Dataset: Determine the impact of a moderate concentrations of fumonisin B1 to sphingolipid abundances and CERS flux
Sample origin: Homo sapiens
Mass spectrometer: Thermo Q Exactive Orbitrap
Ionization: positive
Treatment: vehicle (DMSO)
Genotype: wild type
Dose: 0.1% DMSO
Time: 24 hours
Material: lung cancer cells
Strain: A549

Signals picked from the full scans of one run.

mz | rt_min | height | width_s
706.538 | 11.29 | 4.7e8 | 6
889.580 | 11.30 | 7.9e6 | 5
1595.111 | 11.30 | 3.4e6 | 3
911.562 | 11.30 | 2.4e6 | 5
629.550 | 11.31 | 3.0e7 | 5
906.607 | 11.31 | 2.0e7 | 5
759.337 | 11.31 | 4.7e6 | 5
743.314 | 11.31 | 3.9e6 | 5
882.607 | 11.32 | 1.1e7 | 5
768.554 | 11.32 | 8.5e6 | 6
830.569 | 11.32 | 7.6e6 | 8
865.580 | 11.32 | 5.6e6 | 5
738.507 | 11.33 | 6.4e6 | 5
1658.142 | 11.34 | 2.5e6 | 4
1682.142 | 11.35 | 2.5e6 | 4
605.550 | 11.36 | 4.5e7 | 7
744.553 | 11.36 | 2.7e7 | 10
812.541 | 11.36 | 2.2e6 | 6
793.569 | 11.36 | 1.1e8 | 6
790.559 | 11.36 | 3.5e7 | 6
815.551 | 11.36 | 8.0e6 | 6
1586.132 | 11.36 | 7.0e6 | 4
822.754 | 11.36 | 4.2e6 | 9
1583.122 | 11.36 | 3.8e6 | 4
896.770 | 11.36 | 3.0e6 | 8
756.554 | 11.37 | 5.4e7 | 6
738.646 | 11.37 | 4.0e7 | 4
655.566 | 11.37 | 7.1e6 | 5
536.165 | 11.37 | 5.0e6 | 5
756.327 | 11.37 | 3.9e6 | 4
880.585 | 11.37 | 3.6e6 | 4
819.573 | 11.37 | 2.3e6 | 4
678.543 | 11.37 | 2.3e6 | 4
525.537 | 11.38 | 4.5e7 | 4
729.591 | 11.38 | 1.2e7 | 4
932.622 | 11.38 | 4.7e6 | 5
524.531 | 11.38 | 2.9e6 | 4
507.526 | 11.38 | 2.7e6 | 4
806.569 | 11.39 | 8.8e7 | 5
543.548 | 11.39 | 1.8e7 | 4
808.575 | 11.39 | 1.2e7 | 5
795.575 | 11.39 | 1.2e7 | 9
1438.086 | 11.39 | 5.0e6 | 6
565.529 | 11.39 | 3.7e6 | 4
740.558 | 11.39 | 2.7e6 | 5
758.285 | 11.40 | 5.2e6 | 7
1488.100 | 11.40 | 3.2e6 | 5
1525.116 | 11.41 | 5.2e6 | 7
369.351 | 11.41 | 4.6e6 | 3
732.554 | 11.42 | 1.4e9 | 8
732.272 | 11.42 | 2.6e7 | 4
856.585 | 11.42 | 1.5e7 | 5
742.310 | 11.42 | 1.3e7 | 4
843.585 | 11.42 | 3.6e6 | 6
749.296 | 11.43 | 8.4e6 | 4
1464.101 | 11.44 | 7.4e7 | 7
765.525 | 11.44 | 5.1e6 | 6
1526.119 | 11.44 | 4.9e6 | 7
705.591 | 11.45 | 6.0e7 | 5
643.566 | 11.45 | 3.2e6 | 5
690.507 | 11.46 | 1.1e7 | 8
770.569 | 11.46 | 7.7e6 | 10
908.622 | 11.46 | 2.2e6 | 8
754.535 | 11.47 | 3.7e7 | 9
631.566 | 11.47 | 3.8e6 | 8
549.488 | 11.47 | 3.6e6 | 8
770.509 | 11.47 | 3.5e6 | 8
1437.136 | 11.47 | 2.2e6 | 5
1466.909 | 11.48 | 3.2e6 | 5
1422.054 | 11.48 | 2.1e6 | 5
1483.940 | 11.49 | 3.1e6 | 5
794.262 | 11.50 | 2.1e6 | 8
717.590 | 11.51 | 7.5e6 | 5
774.280 | 11.51 | 7.3e6 | 4
791.307 | 11.51 | 3.5e6 | 4
819.585 | 11.51 | 3.0e6 | 9
1490.116 | 11.52 | 2.5e7 | 4
1538.116 | 11.52 | 7.3e6 | 5
828.551 | 11.52 | 4.6e6 | 5
763.311 | 11.52 | 3.8e6 | 5
809.577 | 11.52 | 2.5e6 | 5
806.569 | 11.53 | 1.2e8 | 5
746.286 | 11.53 | 1.9e7 | 5
781.555 | 11.54 | 1.1e7 | 10
651.567 | 11.54 | 2.3e6 | 5
1452.100 | 11.55 | 2.4e6 | 9
720.554 | 11.56 | 7.2e7 | 5
764.558 | 11.56 | 8.5e6 | 5
1514.116 | 11.56 | 6.9e6 | 5
1478.117 | 11.56 | 4.5e6 | 5
1588.132 | 11.56 | 3.3e6 | 4
764.522 | 11.57 | 1.5e7 | 5
575.503 | 11.57 | 5.0e6 | 9
623.503 | 11.57 | 2.3e6 | 5
758.569 | 11.57 | 5.8e8 | 9
716.523 | 11.57 | 2.5e7 | 8
785.578 | 11.57 | 1.2e7 | 5
1502.113 | 11.57 | 2.9e6 | 5
782.569 | 11.58 | 4.8e8 | 5
1540.132 | 11.58 | 2.6e7 | 5
1516.131 | 11.58 | 1.7e7 | 7
804.551 | 11.58 | 1.6e7 | 6
1564.132 | 11.58 | 1.2e7 | 6
660.308 | 11.59 | 7.9e7 | 5
780.551 | 11.59 | 2.1e7 | 10
677.334 | 11.59 | 1.8e7 | 5
682.290 | 11.59 | 3.8e6 | 5
1504.074 | 11.59 | 3.7e6 | 4
1474.082 | 11.59 | 2.9e6 | 7
720.365 | 11.59 | 2.7e6 | 4
690.543 | 11.60 | 1.2e7 | 6
1522.084 | 11.60 | 3.5e6 | 6
722.512 | 11.61 | 4.3e7 | 5
1480.075 | 11.61 | 4.5e6 | 4
762.580 | 11.61 | 2.1e6 | 9
1498.084 | 11.62 | 6.0e6 | 5
576.506 | 11.62 | 2.7e6 | 7
740.523 | 11.63 | 4.8e7 | 5
766.574 | 11.63 | 1.3e7 | 5
599.503 | 11.63 | 8.7e6 | 5
1462.028 | 11.63 | 2.3e6 | 4
832.585 | 11.64 | 6.2e7 | 5
692.559 | 11.64 | 2.9e7 | 5
854.567 | 11.64 | 2.5e6 | 5
1590.147 | 11.64 | 4.1e6 | 7
710.512 | 11.64 | 2.9e6 | 5
882.601 | 11.64 | 2.2e6 | 6
934.639 | 11.65 | 2.6e6 | 5
1528.132 | 11.65 | 2.2e6 | 5
790.538 | 11.67 | 1.4e7 | 5
1504.132 | 11.67 | 4.9e6 | 6
657.582 | 11.67 | 3.1e6 | 5
746.570 | 11.68 | 2.4e8 | 6
1554.148 | 11.68 | 8.0e6 | 4
1567.151 | 11.68 | 6.9e6 | 6
1497.164 | 11.68 | 2.3e6 | 3
808.585 | 11.69 | 3.2e8 | 6
830.567 | 11.69 | 1.2e7 | 6
1616.163 | 11.69 | 5.2e6 | 4
1493.135 | 11.69 | 3.8e6 | 4
1559.178 | 11.69 | 3.3e6 | 4
750.595 | 11.69 | 3.0e6 | 5
751.601 | 11.70 | 7.8e7 | 5
1592.162 | 11.70 | 6.0e6 | 5
1574.116 | 11.70 | 2.8e6 | 5
1530.147 | 11.71 | 5.1e6 | 6
1512.100 | 11.71 | 2.7e6 | 5
709.554 | 11.71 | 1.2e7 | 5
698.512 | 11.71 | 2.2e6 | 5
766.538 | 11.72 | 9.2e7 | 5
858.601 | 11.72 | 5.6e6 | 7
1550.115 | 11.72 | 3.5e6 | 5
704.523 | 11.72 | 2.8e6 | 7
568.535 | 11.72 | 2.6e6 | 5
607.391 | 11.72 | 2.1e6 | 4
625.519 | 11.73 | 1.3e7 | 5
792.590 | 11.73 | 8.0e6 | 5
1532.067 | 11.73 | 2.9e6 | 4
788.520 | 11.74 | 3.9e6 | 6
601.519 | 11.74 | 3.5e6 | 7
742.539 | 11.75 | 1.7e7 | 7
674.512 | 11.76 | 1.1e7 | 5
736.528 | 11.76 | 2.5e6 | 5
784.585 | 11.77 | 2.0e8 | 9
716.559 | 11.77 | 2.9e7 | 7
1484.921 | 11.77 | 7.3e6 | 4
780.590 | 11.77 | 2.2e6 | 5
731.607 | 11.77 | 3.3e7 | 4
832.264 | 11.77 | 5.9e6 | 4
740.556 | 11.77 | 3.1e6 | 8
849.290 | 11.77 | 2.8e6 | 4
772.585 | 11.78 | 1.1e8 | 7
790.574 | 11.78 | 1.2e7 | 5
1194.818 | 11.78 | 7.2e6 | 4
794.567 | 11.78 | 4.7e6 | 6
820.585 | 11.78 | 3.4e6 | 19
520.509 | 11.79 | 4.7e6 | 5
522.516 | 11.79 | 2.7e6 | 5
1543.151 | 11.80 | 4.2e6 | 5
1518.148 | 11.81 | 7.8e6 | 5
1452.137 | 11.81 | 5.1e6 | 5
1569.166 | 11.81 | 3.3e6 | 14
1500.098 | 11.81 | 2.5e6 | 5
734.570 | 11.82 | 6.3e8 | 5
718.575 | 11.82 | 7.8e7 | 9
756.551 | 11.82 | 2.3e7 | 5
1506.148 | 11.82 | 5.1e6 | 5
772.527 | 11.82 | 2.1e6 | 4
1468.133 | 11.83 | 2.1e7 | 4
730.539 | 11.83 | 6.1e6 | 6
748.527 | 11.84 | 6.0e7 | 5
1482.092 | 11.84 | 7.1e6 | 4
1453.141 | 11.84 | 4.6e6 | 5
770.510 | 11.84 | 2.5e6 | 4
796.585 | 11.84 | 1.6e7 | 9
665.583 | 11.84 | 4.8e6 | 4
704.559 | 11.84 | 3.9e6 | 5
1500.142 | 11.84 | 3.5e6 | 3
607.508 | 11.84 | 2.7e6 | 5
821.602 | 11.84 | 2.4e6 | 6
